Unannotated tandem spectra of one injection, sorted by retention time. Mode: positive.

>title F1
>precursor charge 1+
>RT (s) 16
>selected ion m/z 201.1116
m/e        Abund
101.0875   5.7
111.0621   29.1
129.0638   98.7
147.0317   6.1
155.0562   3.6
168.9778   21.0
172.9988   5.3
183.0465   100.0
$$$$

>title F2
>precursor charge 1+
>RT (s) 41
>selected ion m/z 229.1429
m/e        Abund
101.1325   3.0
111.1137   8.6
129.1009   38.1
141.1096   4.2
147.0700   48.6
183.0218   3.8
193.1425   12.0
197.0132   3.2
211.1273   100.0
$$$$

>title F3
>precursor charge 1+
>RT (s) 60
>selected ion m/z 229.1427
m/e        Abund
83.1163    4.8
129.1016   37.2
141.1383   3.9
147.1064   43.8
193.1328   10.8
197.0108   3.4
211.1608   100.0
$$$$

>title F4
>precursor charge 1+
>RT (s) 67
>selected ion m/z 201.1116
m/e        Abund
101.1195   4.6
111.0863   30.8
129.1019   100.0
147.0670   5.7
155.0228   3.4
169.0296   21.9
173.0509   3.8
183.0953   98.4
$$$$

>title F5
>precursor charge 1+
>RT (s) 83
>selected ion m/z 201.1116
m/e        Abund
101.0756   4.8
111.0628   30.3
129.0786   99.2
147.0651   7.1
154.9645   3.4
169.0006   18.2
173.0363   5.4
183.0969   100.0
$$$$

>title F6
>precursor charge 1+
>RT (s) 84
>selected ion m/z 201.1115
m/e        Abund
101.0889   4.7
111.0737   31.2
129.0532   99.3
147.0281   7.6
169.0107   17.7
173.0224   4.0
183.0683   100.0
$$$$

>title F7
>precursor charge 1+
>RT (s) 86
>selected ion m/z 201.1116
m/e        Abund
101.1102   4.4
111.0609   29.8
129.0620   99.8
147.0382   7.7
155.0302   4.0
168.9879   17.6
173.0208   4.1
183.0905   100.0
$$$$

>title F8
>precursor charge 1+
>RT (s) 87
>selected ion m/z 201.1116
m/e        Abund
101.0935   3.7
111.0965   28.9
129.0587   97.6
147.0824   6.6
154.9902   6.4
168.9780   16.7
173.1492   3.9
183.0709   100.0
$$$$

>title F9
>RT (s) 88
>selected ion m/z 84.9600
m/e        Abund
56.9967    100.0
67.1233    44.1
71.1702    13.0
$$$$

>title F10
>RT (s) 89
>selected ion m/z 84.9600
m/e        Abund
55.1590    3.9
57.0623    100.0
59.0125    3.7
67.1545    25.9
71.1312    4.1
$$$$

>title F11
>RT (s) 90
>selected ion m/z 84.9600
m/e        Abund
57.0845    100.0
67.0687    48.9
73.0560    12.5
$$$$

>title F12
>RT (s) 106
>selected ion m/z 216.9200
m/e        Abund
80.9522    100.0
90.9793    23.3
148.9178   13.9
158.9451   7.4
$$$$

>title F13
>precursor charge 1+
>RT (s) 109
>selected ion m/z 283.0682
m/e        Abund
141.0626   3.4
152.9626   41.7
157.0997   4.6
165.1570   3.0
214.9523   17.9
217.1398   18.7
219.1790   16.0
222.9763   6.9
224.9703   8.5
239.1030   100.0
240.0269   7.2
244.9669   3.2
246.9656   9.8
$$$$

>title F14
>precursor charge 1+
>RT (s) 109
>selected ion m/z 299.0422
m/e        Abund
113.0004   21.2
114.9815   16.8
172.9668   4.0
177.1426   7.2
181.0418   48.7
182.9813   6.7
230.8835   100.0
235.0597   9.4
239.0866   42.1
239.9920   5.6
240.9391   44.6
253.0187   3.6
255.2852   3.8
260.9042   22.9
263.0262   41.1
282.1985   3.3
$$$$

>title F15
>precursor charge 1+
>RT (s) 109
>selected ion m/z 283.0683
m/e        Abund
141.0187   4.6
152.9543   41.4
214.8155   15.2
217.1007   16.6
219.1203   12.2
222.9988   5.3
224.8581   7.8
239.1230   100.0
240.2832   4.4
244.9685   5.0
247.0188   4.9
$$$$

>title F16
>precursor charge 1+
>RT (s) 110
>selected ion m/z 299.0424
m/e        Abund
112.9098   43.4
114.9888   12.5
121.1193   4.3
145.1382   4.0
162.9167   4.1
172.8210   3.2
177.2277   4.3
180.9216   35.8
183.0459   5.8
216.9759   5.9
230.2674   5.1
230.8676   100.0
235.1209   13.3
239.1046   83.9
239.9181   7.5
240.9137   46.5
253.0912   9.1
255.2047   4.7
261.0206   23.3
262.8960   39.9
$$$$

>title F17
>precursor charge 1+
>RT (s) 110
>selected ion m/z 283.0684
m/e        Abund
141.0420   6.1
153.0396   40.3
157.1685   5.5
214.8503   14.2
217.1672   17.2
219.1519   8.9
222.8672   3.4
225.0043   5.7
239.1078   100.0
240.2515   4.2
244.9502   3.3
247.0414   5.5
251.1423   4.1
253.1542   3.2
265.2028   4.8
$$$$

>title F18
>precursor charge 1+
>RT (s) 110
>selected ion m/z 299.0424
m/e        Abund
112.9653   13.3
115.0455   7.8
130.0497   12.9
154.1875   3.6
177.2035   9.2
180.9156   40.8
211.0424   3.6
216.8983   4.7
224.9658   5.6
230.8498   100.0
235.1243   5.8
235.9669   5.3
239.0463   45.7
240.9226   17.6
260.9699   25.4
263.0122   16.0
$$$$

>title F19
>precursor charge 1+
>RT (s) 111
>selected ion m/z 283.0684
m/e        Abund
152.9306   38.6
157.0997   4.4
214.8963   10.0
217.0348   12.0
219.1458   13.1
222.9266   7.4
224.8322   8.5
239.0631   100.0
240.1414   6.1
244.8959   4.4
247.0229   5.6
$$$$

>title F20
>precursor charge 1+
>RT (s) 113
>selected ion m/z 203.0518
m/e        Abund
132.1130   5.1
143.0372   100.0
156.9206   17.2
158.0669   4.3
161.0806   5.2
167.1904   11.6
185.1856   37.5
$$$$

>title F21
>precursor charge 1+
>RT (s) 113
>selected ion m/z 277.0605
m/e        Abund
96.9545    14.9
118.1508   7.3
147.1152   10.4
151.1708   14.1
187.0784   3.2
202.9395   11.0
208.9430   38.6
211.1874   10.9
217.0398   15.8
219.1205   77.6
233.0851   43.5
240.2505   4.7
240.9318   19.7
246.2779   8.3
249.1186   5.8
256.9448   11.7
259.1459   100.0
259.8605   18.4
$$$$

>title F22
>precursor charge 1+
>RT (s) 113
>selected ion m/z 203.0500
m/e        Abund
83.0019    9.1
113.1403   6.8
129.1632   4.4
132.0191   5.5
143.0430   100.0
158.0940   6.8
160.2023   17.6
171.0435   7.3
185.0677   43.9
186.1984   11.0
$$$$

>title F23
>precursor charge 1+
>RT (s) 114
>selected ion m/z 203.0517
m/e        Abund
113.0896   10.0
130.0935   5.1
133.0331   5.0
143.0912   100.0
158.1511   79.8
161.1550   22.0
172.1313   3.9
185.0610   93.0
188.1754   18.4
$$$$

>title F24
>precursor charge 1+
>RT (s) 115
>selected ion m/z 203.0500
m/e        Abund
115.1553   18.0
116.1299   55.9
143.0739   27.5
158.1430   100.0
167.1268   4.5
172.0976   48.0
175.0336   3.3
185.0982   25.6
186.0460   3.6
$$$$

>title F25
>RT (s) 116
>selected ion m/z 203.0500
m/e        Abund
88.0743    32.2
115.0585   31.1
116.0473   51.9
133.0662   37.8
143.0404   14.2
158.1666   85.5
172.0504   100.0
175.1222   5.9
185.0696   10.4
$$$$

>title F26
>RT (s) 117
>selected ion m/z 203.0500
m/e        Abund
88.1195    26.8
100.0546   10.7
126.1558   5.7
133.0717   43.6
143.1213   11.4
158.1539   59.3
172.1010   100.0
175.1182   10.2
185.1548   24.7
186.1155   6.5
$$$$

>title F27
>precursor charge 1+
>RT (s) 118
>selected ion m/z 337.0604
m/e        Abund
132.0832   8.2
138.1321   7.4
146.0841   4.8
160.1222   3.6
175.1256   22.8
178.1621   4.6
203.1144   100.0
204.0708   69.0
213.1236   3.1
217.1230   63.8
221.1522   11.7
233.1173   19.3
235.1330   3.6
247.1551   87.2
275.1647   6.9
279.1611   60.0
291.1336   13.0
293.1813   11.3
$$$$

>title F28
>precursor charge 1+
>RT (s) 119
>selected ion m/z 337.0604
m/e        Abund
132.0660   8.2
138.0729   7.6
146.0291   4.7
160.0646   3.9
175.0737   26.5
178.0162   4.1
203.0759   100.0
204.0156   75.7
217.0715   62.5
221.0597   12.7
233.1049   22.2
235.0748   3.4
247.1088   99.2
275.1172   7.0
279.1186   63.8
291.0947   14.3
293.1433   11.1
319.1365   3.3
$$$$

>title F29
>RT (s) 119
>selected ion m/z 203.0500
m/e        Abund
72.0892    3.3
88.0575    42.4
100.1216   77.6
116.0536   48.7
125.1483   29.4
143.1237   33.0
144.1311   3.1
157.0939   3.5
172.0974   100.0
175.1211   3.3
185.1058   71.9
186.2341   10.2
$$$$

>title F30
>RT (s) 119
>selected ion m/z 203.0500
m/e        Abund
70.0787    12.6
100.1177   59.0
115.1276   8.7
125.1601   41.7
133.0563   39.7
143.1236   42.1
158.1990   43.4
159.0560   9.3
172.1375   100.0
175.1439   7.6
185.2384   52.8
186.2135   7.7
$$$$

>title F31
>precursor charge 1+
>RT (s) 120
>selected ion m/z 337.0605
m/e        Abund
132.0873   7.3
138.0960   8.3
146.0772   4.5
160.0865   4.3
175.0775   25.1
178.0532   3.9
203.1074   100.0
204.0508   77.6
213.0878   3.1
217.0950   63.8
221.1103   12.0
233.1248   17.8
235.1720   3.1
247.1228   94.2
248.1310   4.6
275.1546   7.7
279.1389   60.4
291.1451   15.0
293.1688   11.3
$$$$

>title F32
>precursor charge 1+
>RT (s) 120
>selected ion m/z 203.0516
m/e        Abund
70.0837    5.4
100.0879   69.7
126.1138   22.1
132.1686   5.1
133.1392   53.3
143.1268   45.4
158.1833   58.5
172.1940   100.0
175.1678   14.3
185.1206   93.7
186.1587   5.9
$$$$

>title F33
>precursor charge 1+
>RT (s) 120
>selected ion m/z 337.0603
m/e        Abund
132.0732   8.2
138.0847   7.6
146.0656   4.2
160.0574   3.1
175.0931   23.5
178.0758   3.9
203.1170   100.0
204.0453   72.5
217.0926   63.5
221.1027   12.7
233.1204   20.4
235.2141   3.8
247.1399   91.7
275.2105   7.6
277.1380   3.3
279.1730   62.6
291.1153   16.8
293.1773   12.6
319.1414   3.1
$$$$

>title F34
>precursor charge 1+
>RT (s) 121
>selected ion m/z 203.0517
m/e        Abund
84.9701    4.3
113.0675   10.2
114.1172   8.3
115.0985   33.8
116.1473   51.5
133.0909   25.2
143.0490   100.0
146.1212   7.0
156.0534   4.2
157.1916   4.9
158.1699   57.6
172.1678   83.3
173.1262   9.0
175.1813   8.4
185.1395   65.9
186.1303   21.6
$$$$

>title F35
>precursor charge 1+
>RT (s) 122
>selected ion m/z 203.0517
m/e        Abund
83.0503    4.6
100.1269   65.8
132.0250   6.3
143.0999   93.8
158.1717   100.0
171.1104   5.1
172.1655   52.2
175.1665   11.8
185.2007   63.4
186.1452   8.4
$$$$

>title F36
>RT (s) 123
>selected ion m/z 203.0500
m/e        Abund
83.0406    18.6
99.0469    3.2
113.1437   6.5
116.1202   25.8
126.1536   35.4
130.1392   5.5
143.1633   100.0
158.1685   76.3
172.1503   83.4
185.0678   53.1
186.1402   16.6
188.1469   9.5
$$$$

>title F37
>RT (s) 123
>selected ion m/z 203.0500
m/e        Abund
83.0226    3.9
99.0034    7.6
111.0492   6.1
113.1382   3.6
133.1472   32.0
143.1028   100.0
158.1508   50.6
159.1541   4.8
170.9901   5.0
172.1828   87.0
175.0898   5.6
185.1645   72.0
186.2082   5.9
189.2197   7.8
$$$$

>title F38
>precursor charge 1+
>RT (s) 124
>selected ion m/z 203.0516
m/e        Abund
70.0837    6.1
83.0779    7.4
100.1191   95.6
113.0415   5.6
115.0673   19.3
116.1407   65.5
125.1500   35.6
126.0377   47.5
130.1407   17.0
133.1345   49.0
139.1282   4.2
141.1165   3.2
143.1105   100.0
146.0710   20.3
149.8360   4.1
158.2005   74.4
165.1221   8.6
172.2249   79.5
175.2118   5.4
185.0489   78.4
$$$$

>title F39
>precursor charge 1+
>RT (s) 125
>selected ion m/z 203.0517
m/e        Abund
81.0726    4.6
85.0713    3.1
100.1195   58.3
112.9368   5.1
116.0787   45.4
125.0677   14.2
132.1466   6.4
133.1369   9.4
143.0567   100.0
147.1751   5.1
158.0465   83.9
159.1754   5.0
172.1289   97.5
175.0140   6.5
185.1617   82.3
$$$$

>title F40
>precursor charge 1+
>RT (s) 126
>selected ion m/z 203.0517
m/e        Abund
82.9474    10.5
112.9715   7.5
116.1495   47.8
126.1522   13.6
133.1079   10.4
134.0655   3.6
143.0136   100.0
145.0825   8.7
158.0956   87.5
159.1281   15.4
160.1234   9.4
172.1244   77.6
175.1229   13.8
185.0400   94.8
186.0787   6.6
$$$$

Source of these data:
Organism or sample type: Homo sapiens
Acquired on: LTQ Orbitrap Velos (Thermo Scientific)
Sample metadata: material: maternal plasma
Project: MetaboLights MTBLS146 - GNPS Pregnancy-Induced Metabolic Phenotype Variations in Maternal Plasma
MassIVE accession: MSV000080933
